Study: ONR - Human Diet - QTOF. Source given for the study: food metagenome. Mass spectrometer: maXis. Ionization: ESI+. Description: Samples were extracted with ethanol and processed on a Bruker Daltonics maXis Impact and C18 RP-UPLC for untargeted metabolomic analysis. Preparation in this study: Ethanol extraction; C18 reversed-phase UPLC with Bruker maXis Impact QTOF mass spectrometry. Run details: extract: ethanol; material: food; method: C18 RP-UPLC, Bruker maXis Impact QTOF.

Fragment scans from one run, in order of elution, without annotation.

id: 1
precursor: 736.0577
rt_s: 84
masses: [645.0125, 644.0086, 622.0323, 377.0123, 149.0103, 131.0009, 115.0374]
heights: [17, 100, 24, 8, 4, 11, 10]

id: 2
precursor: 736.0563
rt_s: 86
masses: [646.0119, 645.0175, 644.0103, 623.0259, 622.0321, 377.0196, 131.0014, 115.0366]
heights: [5, 23, 100, 7, 31, 10, 14, 6]

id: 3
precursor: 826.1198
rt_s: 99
masses: [644.0154, 623.0317, 622.0295, 205.0972, 203.0529, 188.0704]
heights: [5, 14, 100, 14, 10, 31]

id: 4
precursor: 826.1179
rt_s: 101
masses: [645.0158, 644.0129, 623.0343, 622.0284, 205.0982, 203.0538, 188.0701]
heights: [4, 9, 17, 100, 14, 23, 39]

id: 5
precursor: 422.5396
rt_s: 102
masses: [365.1075, 149.0141, 132.0065, 131.0022, 112.9930, 98.9746]
heights: [9, 24, 7, 100, 11, 17]

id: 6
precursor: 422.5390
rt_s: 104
masses: [393.9700, 170.9984, 167.0233, 149.0134, 131.0017, 125.9917]
heights: [12, 9, 10, 42, 100, 11]

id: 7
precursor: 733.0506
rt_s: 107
masses: [645.0109, 644.0096, 622.0321, 377.0157, 149.0114, 131.0018, 115.0373]
heights: [12, 100, 35, 9, 6, 18, 12]

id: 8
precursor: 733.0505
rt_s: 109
masses: [645.0068, 644.0089, 622.0303, 377.0167, 131.0012, 115.0366]
heights: [8, 100, 25, 8, 19, 7]

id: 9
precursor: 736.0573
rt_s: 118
masses: [645.0107, 644.0101, 622.0313, 149.0147, 131.0034, 115.0367]
heights: [13, 100, 16, 5, 10, 10]

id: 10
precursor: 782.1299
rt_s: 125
masses: [622.0261, 162.1094, 161.1071, 145.0839, 144.0801]
heights: [20, 5, 19, 8, 100]

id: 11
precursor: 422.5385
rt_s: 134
masses: [331.9484, 290.9251, 167.0224, 149.0112, 131.0022, 112.9917, 98.9752]
heights: [7, 7, 13, 30, 100, 10, 8]

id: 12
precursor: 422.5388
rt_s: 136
masses: [413.9753, 393.9771, 149.0115, 132.0040, 131.0023, 112.9951]
heights: [15, 12, 30, 12, 100, 19]

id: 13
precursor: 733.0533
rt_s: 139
masses: [645.0067, 644.0109, 622.0317, 377.0184, 131.0017, 115.0374]
heights: [11, 100, 16, 4, 4, 9]

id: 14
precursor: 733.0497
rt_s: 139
masses: [645.0081, 644.0120, 623.0334, 622.0278, 377.0184, 149.0118, 131.0035, 115.0363]
heights: [13, 100, 5, 29, 10, 4, 15, 21]

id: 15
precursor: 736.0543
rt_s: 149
masses: [645.0150, 644.0102, 622.0284, 602.0175, 377.0157, 131.0019, 115.0371]
heights: [16, 100, 27, 5, 6, 11, 11]

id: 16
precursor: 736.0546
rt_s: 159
masses: [645.0137, 644.0095, 623.0305, 622.0306, 377.0199, 149.0128, 131.0014, 115.0370]
heights: [16, 100, 6, 30, 9, 9, 19, 19]

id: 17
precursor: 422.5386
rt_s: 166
masses: [331.9557, 203.0544, 167.0243, 149.0126, 131.0014, 98.9761, 82.9816]
heights: [8, 7, 11, 17, 100, 9, 9]

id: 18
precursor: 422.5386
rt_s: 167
masses: [393.9710, 331.9581, 298.9916, 292.9341, 219.0163, 167.0242, 149.0121, 131.0024, 100.9902, 98.9765]
heights: [17, 13, 12, 11, 12, 14, 75, 100, 11, 13]

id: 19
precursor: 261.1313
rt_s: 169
masses: [261.1294, 167.0241, 166.9780, 149.0126, 131.0019, 112.9898, 100.9901, 98.9706, 86.9770, 82.9797]
heights: [47, 5, 10, 28, 100, 19, 7, 5, 6, 5]

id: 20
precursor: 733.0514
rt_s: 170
masses: [645.0027, 644.0094, 622.0309, 377.0183, 149.0138, 131.0009, 115.0362]
heights: [8, 100, 22, 8, 7, 20, 22]

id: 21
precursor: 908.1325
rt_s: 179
masses: [645.0214, 644.0110, 288.1146, 287.1115, 185.0420]
heights: [5, 16, 15, 100, 13]

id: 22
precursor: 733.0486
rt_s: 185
masses: [645.0132, 644.0104, 623.0353, 622.0262, 602.0342, 377.0230, 149.0123, 131.0023, 115.0370]
heights: [11, 100, 5, 36, 5, 12, 8, 18, 7]

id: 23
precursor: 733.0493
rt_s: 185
masses: [646.0144, 645.0190, 644.0089, 623.0192, 622.0303, 602.0145, 377.0193, 131.0011, 115.0356]
heights: [4, 5, 100, 6, 20, 4, 13, 11, 6]

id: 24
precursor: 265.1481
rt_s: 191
masses: [178.0580, 177.0547, 149.0596, 146.0313, 145.0280, 117.0335]
heights: [10, 100, 16, 5, 84, 18]

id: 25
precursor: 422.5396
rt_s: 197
masses: [308.9868, 203.0533, 167.0230, 149.0131, 134.9936, 131.0018, 112.9888, 100.9897, 98.9766]
heights: [7, 7, 10, 27, 6, 100, 11, 12, 7]

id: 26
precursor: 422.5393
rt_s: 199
masses: [413.9755, 247.9328, 149.0122, 136.0779, 131.0013, 112.9903, 98.9753]
heights: [17, 17, 62, 20, 100, 24, 24]

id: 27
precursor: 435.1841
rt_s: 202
masses: [435.1842, 395.2088, 291.0595, 276.1584, 265.0840, 230.0826, 181.0866, 131.0008]
heights: [100, 5, 7, 5, 13, 5, 6, 5]

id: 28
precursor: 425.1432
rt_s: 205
masses: [425.1418, 415.9718, 294.1013, 248.9808, 167.0240, 149.0120, 132.0072, 131.0019, 112.9924, 82.9813]
heights: [100, 5, 5, 4, 5, 14, 3, 39, 8, 4]

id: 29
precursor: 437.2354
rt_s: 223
masses: [437.2359, 120.0793]
heights: [100, 2]

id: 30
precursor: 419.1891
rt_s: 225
masses: [419.1902, 256.0700, 255.0660, 131.0019]
heights: [6, 19, 100, 15]

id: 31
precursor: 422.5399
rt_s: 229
masses: [393.9706, 377.0149, 373.9659, 331.9521, 167.0226, 163.0732, 149.0123, 131.0015, 100.9927, 82.9799]
heights: [8, 8, 9, 9, 11, 7, 39, 100, 7, 7]

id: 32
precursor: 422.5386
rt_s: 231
masses: [365.1045, 270.9706, 153.0082, 149.0136, 131.0013, 119.0022, 112.9928, 100.9910, 98.9745, 82.9811]
heights: [22, 6, 6, 21, 100, 9, 16, 7, 11, 6]

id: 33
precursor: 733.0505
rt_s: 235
masses: [645.0134, 644.0104, 623.0316, 622.0306, 377.0151, 207.0624, 167.0077, 149.0130, 131.0001, 115.0377]
heights: [13, 100, 6, 45, 18, 6, 10, 9, 34, 19]

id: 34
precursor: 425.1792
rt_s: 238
masses: [425.1748, 413.9830, 365.1068, 261.0266, 151.0090, 149.0121, 134.9969, 131.0017, 112.9891, 98.9761]
heights: [28, 11, 19, 13, 17, 39, 13, 100, 13, 23]

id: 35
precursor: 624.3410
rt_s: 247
masses: [622.0289, 540.0062, 477.9896]
heights: [100, 12, 4]

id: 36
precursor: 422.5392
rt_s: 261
masses: [413.9770, 393.9676, 365.1060, 331.9548, 167.0250, 149.0127, 132.0072, 131.0015, 112.9915, 98.9755]
heights: [6, 9, 16, 6, 6, 34, 8, 100, 9, 6]

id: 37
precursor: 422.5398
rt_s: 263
masses: [365.1041, 331.9554, 185.0411, 167.0238, 149.0117, 132.0051, 131.0015, 112.9904, 98.9754]
heights: [35, 12, 10, 8, 39, 6, 100, 16, 12]

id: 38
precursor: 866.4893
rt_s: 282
masses: [866.4900, 866.2666]
heights: [100, 1]

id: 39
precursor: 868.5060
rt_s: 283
masses: [868.5057]
heights: [100]

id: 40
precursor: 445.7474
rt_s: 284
masses: [445.7468, 400.3460, 399.3455, 398.3431, 380.3329, 373.2198, 147.1185, 129.0531, 98.0960]
heights: [100, 3, 11, 40, 2, 2, 3, 2, 4]

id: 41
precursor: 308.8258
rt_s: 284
masses: [281.0959, 264.0823, 263.0815, 221.1284, 206.0827, 205.0734, 175.1255, 156.0756, 131.0020, 85.0296]
heights: [7, 17, 100, 7, 12, 7, 8, 14, 19, 12]

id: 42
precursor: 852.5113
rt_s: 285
masses: [852.5110, 850.4960]
heights: [100, 2]

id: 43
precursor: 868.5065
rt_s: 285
masses: [868.5054, 866.5001]
heights: [100, 1]

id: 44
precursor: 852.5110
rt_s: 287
masses: [852.5107, 850.4979]
heights: [100, 1]

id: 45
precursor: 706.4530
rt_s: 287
masses: [706.4522, 704.4463, 644.0059, 421.1102, 365.1120]
heights: [100, 5, 10, 5, 4]

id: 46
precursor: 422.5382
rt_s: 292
masses: [393.9810, 365.1071, 245.9395, 223.0471, 151.0060, 149.0107, 131.0020, 116.9867, 112.9910, 98.9764]
heights: [7, 14, 6, 6, 9, 39, 100, 7, 5, 13]

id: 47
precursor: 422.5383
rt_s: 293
masses: [393.9720, 365.1050, 291.9314, 270.9766, 203.0480, 167.0231, 149.0140, 131.0009, 112.9917, 98.9763]
heights: [7, 20, 7, 7, 9, 10, 27, 100, 13, 10]

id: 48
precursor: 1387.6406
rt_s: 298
masses: [755.4214, 594.3714, 593.3704, 432.3190, 431.3153, 414.3093, 413.3057, 309.1184, 271.2050, 163.0600]
heights: [8, 9, 15, 28, 100, 18, 54, 21, 11, 8]

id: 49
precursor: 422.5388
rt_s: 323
masses: [367.0108, 365.0972, 331.9479, 294.9561, 149.0134, 132.0054, 131.0018, 112.9924, 98.9759, 82.9796]
heights: [9, 9, 12, 9, 27, 9, 100, 21, 16, 10]

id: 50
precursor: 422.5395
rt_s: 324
masses: [413.9791, 393.9714, 167.0243, 149.0138, 132.0059, 131.0010, 112.9908]
heights: [12, 10, 8, 31, 8, 100, 20]

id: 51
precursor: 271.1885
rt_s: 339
masses: [271.1878, 177.0071, 149.0123, 131.0016, 115.0107, 112.9882, 98.9742, 84.9598]
heights: [100, 8, 10, 33, 4, 4, 6, 4]

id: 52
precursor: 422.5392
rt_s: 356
masses: [149.0116, 132.0062, 131.0019, 112.9924]
heights: [35, 13, 100, 20]

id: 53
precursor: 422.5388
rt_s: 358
masses: [149.0127, 134.9948, 131.0015, 113.9950, 112.9903, 98.9741]
heights: [17, 9, 100, 9, 22, 10]

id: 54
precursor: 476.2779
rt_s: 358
masses: [358.2929, 335.2577, 316.2858, 298.2754, 280.2627, 263.2360, 250.2559, 236.2348, 206.1012, 188.0887]
heights: [7, 9, 100, 37, 33, 8, 6, 6, 8, 7]

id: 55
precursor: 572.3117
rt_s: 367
masses: [572.3133, 555.3112, 258.1087, 185.0772, 184.0742, 131.0045, 125.0013, 104.1067]
heights: [14, 7, 6, 5, 100, 5, 9, 22]

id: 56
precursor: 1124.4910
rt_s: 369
masses: [1124.4869, 602.3064, 585.2949, 584.2966, 555.2911, 554.2865, 476.2733, 336.2594, 335.2600, 152.0707]
heights: [16, 22, 15, 29, 35, 100, 14, 14, 39, 16]

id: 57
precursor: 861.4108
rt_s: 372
masses: [861.4067, 184.0721, 125.0948]
heights: [100, 7, 4]

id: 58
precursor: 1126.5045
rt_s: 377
masses: [1126.5107, 586.3215, 557.3085, 556.3036, 448.1239, 338.2774, 337.2742, 268.0573, 250.0487, 220.0376]
heights: [10, 8, 9, 33, 8, 26, 100, 8, 15, 36]

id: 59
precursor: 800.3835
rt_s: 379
masses: [584.2994, 555.2896, 554.2883, 536.2786, 336.2635, 335.2588, 220.0356, 188.0919, 152.0714, 140.0719]
heights: [15, 41, 92, 17, 16, 100, 13, 11, 16, 12]

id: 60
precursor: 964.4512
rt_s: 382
masses: [964.4482, 604.3201, 586.3134, 557.3067, 556.3030, 338.2768, 337.2735, 268.0558, 250.0473, 220.0363]
heights: [7, 5, 8, 8, 18, 18, 100, 6, 7, 26]
